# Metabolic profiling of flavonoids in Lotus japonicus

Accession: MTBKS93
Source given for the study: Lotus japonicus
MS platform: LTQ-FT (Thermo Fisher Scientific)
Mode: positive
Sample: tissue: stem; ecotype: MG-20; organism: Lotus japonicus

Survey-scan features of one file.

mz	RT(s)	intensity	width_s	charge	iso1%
945.5048	2638	6.6e4	8	1	52
1077.5063	2638	4.8e4	9	1	58
1099.5287	2638	3.7e4	9	1	62
538.7744	2638	3.6e4	8	2	53
1223.5678	2640	1.0e5	10	1	65
560.2337	2648	3.2e4	10	1	30
665.2815	2652	1.3e5	10	1	41
1075.3433	2656	1.1e5	20	1	60
943.5253	2657	1.9e5	10	1	55
1345.6020	2658	5.6e4	9	1	65
1177.5628	2658	5.0e4	9	1	56
1045.3331	2658	3.8e4	20	1	68
1323.6198	2659	4.8e5	9	1	74
1128.3909	2659	8.7e4	30	-	-
661.8118	2659	4.3e4	9	2	73
1324.1213	2659	3.7e4	7	1	33
797.4680	2659	3.6e4	8	1	47
271.1878	2661	3.4e4	9	1	18
1129.3944	2662	5.8e4	29	1	44
1133.3464	2663	4.5e4	28	1	62
1077.5467	2664	2.2e5	8	1	57
945.5048	2664	4.9e4	9	1	55
560.2337	2668	1.3e5	10	1	27
433.1129	2668	5.1e4	11	-	-
565.1890	2668	4.2e4	10	1	28
1121.5723	2671	4.3e4	11	1	51
1309.6048	2675	3.5e4	9	1	66
1093.3545	2676	6.4e4	15	1	63
685.7573	2678	3.8e4	12	-	-
662.2529	2678	3.7e4	16	2	80
271.1879	2678	3.2e4	14	-	-
1261.5822	2678	2.8e6	12	-	-
631.2956	2678	1.3e6	11	2	64
630.7930	2678	3.0e5	12	-	-
1264.5930	2678	2.0e5	14	1	29
631.2822	2678	1.9e5	12	2	39
630.7817	2678	1.3e5	12	1	59
315.6484	2678	1.1e5	9	-	-
642.2869	2678	9.3e4	9	2	56
420.5264	2678	7.9e4	11	3	42
420.5310	2678	6.5e4	12	-	-
315.6459	2678	5.3e4	12	2	35
315.8994	2678	5.1e4	9	-	-
376.0381	2678	4.4e4	73	1	26
1294.5416	2678	4.4e4	13	-	-
550.2702	2678	4.4e4	15	2	68
315.3964	2678	3.3e4	12	1	17
1323.4968	2679	3.7e4	17	1	87
1408.6452	2679	3.5e4	12	1	54
1262.5864	2681	1.7e6	13	1	40
1115.5264	2681	3.1e5	11	1	55
1099.5315	2681	2.4e5	13	1	59
1262.5317	2681	2.2e5	12	1	39
1283.5662	2681	1.1e5	15	1	65
685.2557	2681	4.4e4	17	1	55
1261.4955	2681	4.4e4	13	1	64
1292.5407	2681	4.2e4	11	2	146
420.5359	2681	3.6e4	14	3	71
420.8658	2681	3.4e4	12	-	-
558.2666	2682	5.8e4	12	2	61
1407.6423	2682	5.5e4	11	-	-
1272.5746	2682	5.3e4	12	2	124
420.8606	2682	3.6e4	7	-	-
477.2401	2682	3.4e4	11	2	32
1295.0412	2683	3.9e4	12	1	37
791.4212	2684	9.9e4	13	1	47
597.3786	2684	7.1e4	10	1	29
773.4106	2684	5.2e4	10	1	41
759.4313	2684	4.2e4	13	1	39
953.4734	2685	6.4e5	13	1	52
777.4418	2685	1.7e5	13	1	47
476.7377	2685	5.6e4	12	-	-
650.2695	2685	4.5e4	18	2	65
615.3892	2685	4.0e4	10	1	43
1262.0853	2686	1.7e5	8	1	45
271.1878	2687	3.3e4	22	-	-
1247.5677	2688	1.7e5	9	1	68
624.2882	2689	1.4e5	10	2	57
945.3379	2693	1.6e5	11	1	47
980.3750	2693	9.1e4	10	1	48
727.2079	2704	1.2e5	10	1	34
1247.5683	2708	1.6e5	9	1	66
953.4735	2708	1.4e5	9	1	56
624.2884	2709	7.0e4	9	2	53
945.5043	2714	4.1e5	17	1	52
967.4864	2714	3.9e4	18	1	59
472.7531	2714	3.8e4	17	2	49
1115.5259	2720	6.3e4	10	1	55
813.4626	2721	6.5e4	18	-	-
1221.5520	2734	9.4e4	9	1	64
651.3023	2734	4.0e4	10	1	37
1207.5718	2736	3.3e4	9	1	59
1105.5416	2740	5.4e4	10	1	62
957.5045	2740	4.4e4	11	1	52
496.2387	2746	4.4e4	10	1	25
1251.5988	2749	1.6e5	17	1	66
719.2907	2749	8.1e4	10	1	38
754.3277	2749	5.0e4	10	1	44
1245.5881	2752	5.1e4	9	1	66
647.2709	2758	5.8e4	9	1	36
271.1878	2769	3.3e4	33	-	-
953.4733	2770	1.5e5	13	1	48
777.4418	2770	4.7e4	12	1	47
1262.0859	2770	3.3e4	14	1	48
1245.5887	2770	3.8e4	8	1	66
1347.5835	2773	3.6e4	10	1	72
1099.5312	2775	4.3e4	16	1	62
1261.5834	2776	5.1e5	15	1	68
631.2956	2776	3.0e5	10	2	65
631.2821	2776	4.1e4	10	2	46
1115.5262	2777	4.9e4	14	1	64
630.7935	2777	4.5e4	15	-	-
376.0380	2777	4.2e4	110	1	20
1283.5657	2778	3.6e4	17	1	67
1207.5725	2792	4.6e4	9	1	48
1247.5675	2793	3.9e4	9	1	56
624.2880	2793	3.3e4	7	2	56
1337.6354	2797	3.4e4	11	1	72
378.0350	2798	3.9e4	38	-	-
651.3022	2801	4.1e5	10	1	35
673.2842	2802	5.2e4	9	1	34
713.2156	2802	4.3e4	10	1	41
325.6516	2802	3.2e4	10	2	21
1105.5778	2804	3.9e4	11	1	64
810.4142	2815	1.1e5	790	2	85
376.0380	2818	4.0e4	27	-	-
376.0379	2835	3.8e4	12	-	-
378.0350	2836	3.8e4	20	-	-
563.1029	2837	4.7e4	11	1	28
1024.3799	2839	3.5e4	9	1	54
989.3428	2840	8.1e4	9	1	62
607.2147	2873	3.3e4	10	1	27
271.1878	2874	3.2e4	25	-	-
805.2908	2875	3.7e4	10	1	44
649.2865	2880	5.6e4	10	1	41
651.3020	2881	4.1e4	10	1	39
805.2908	2899	1.7e5	11	1	42
840.3278	2899	1.2e5	12	1	43
845.2831	2899	4.6e4	11	1	47
517.1338	2900	1.6e5	11	1	25
378.0350	2905	4.0e4	82	-	-
819.2925	2906	3.5e4	10	1	39
271.1878	2918	3.2e4	66	1	18
1191.5779	2925	3.3e4	9	1	55
811.4174	2942	4.2e4	314	-	-
1110.3807	2964	6.0e4	13	1	54
1075.3434	2965	1.1e5	11	1	57
538.1919	2966	2.3e5	11	1	25
503.1549	2966	3.6e4	11	1	35
538.1815	2966	3.2e4	11	1	28
827.4423	2967	4.6e4	10	1	52
485.1443	2967	3.8e4	11	1	23
633.2918	2968	1.8e5	11	1	38
521.1654	2968	1.3e5	11	1	25
995.4817	2968	8.6e4	12	1	54
543.1473	2968	7.1e4	12	1	28
973.4995	2969	1.0e6	9	1	50
486.7507	2969	9.5e4	9	2	46
486.7440	2969	4.0e4	9	2	47
378.0351	2969	3.8e4	35	-	-
376.0380	2971	4.5e4	78	-	-
959.4831	2979	4.1e4	9	1	48
728.2392	2990	4.1e4	10	1	39
1123.6763	2991	1.9e5	315	1	70
378.0350	2999	3.8e4	5	1	18
959.4834	2999	3.5e4	7	1	47
607.2645	3014	5.7e5	4	1	35
810.4140	3014	3.3e5	4	2	84
303.6327	3014	4.6e4	4	2	31
818.4116	3014	4.2e4	4	2	78
309.9976	3014	3.7e4	4	1	12
625.2753	3014	3.4e4	4	-	-
820.9914	3084	3.9e4	7	-	-
304.6434	3084	3.3e4	7	-	-
405.2081	3088	3.3e4	7	-	-
820.9907	3092	3.9e4	7	-	-
304.6407	3104	3.8e4	35	1	5
811.9214	3135	6.4e4	11	1	5
405.2089	3135	3.8e4	13	1	3
457.9688	3135	3.3e4	12	1	14
405.4597	3135	3.3e4	12	-	-
810.3920	3135	3.3e4	138	1	45
820.9910	3158	4.1e4	8	1	29
820.9916	3182	4.0e4	8	-	-
820.9907	3196	4.1e4	5	-	-
820.9882	3216	4.3e4	8	-	-
405.2098	3216	3.7e4	26	2	41
304.6419	3218	3.4e4	10	2	31
820.9880	3233	4.4e4	19	-	-
405.2137	3233	3.4e4	22	2	46
304.6416	3236	3.7e4	13	2	35
1101.7082	3240	6.4e4	19	1	64
405.2102	3240	3.8e4	22	-	-
405.2081	3261	3.7e4	10	1	3
304.6406	3280	3.9e4	28	2	27
820.9919	3306	4.2e4	6	-	-
820.9909	3332	4.3e4	11	-	-
810.3923	3338	3.5e4	37	1	42
304.6412	3339	4.2e4	42	2	33
820.9896	3352	4.4e4	14	-	-
820.9915	3369	4.3e4	6	-	-
304.6413	3374	4.1e4	24	2	34
405.2090	3374	4.0e4	16	2	37
810.3932	3374	3.4e4	25	-	-
820.9906	3377	4.3e4	6	-	-
405.2100	3388	4.0e4	9	-	-
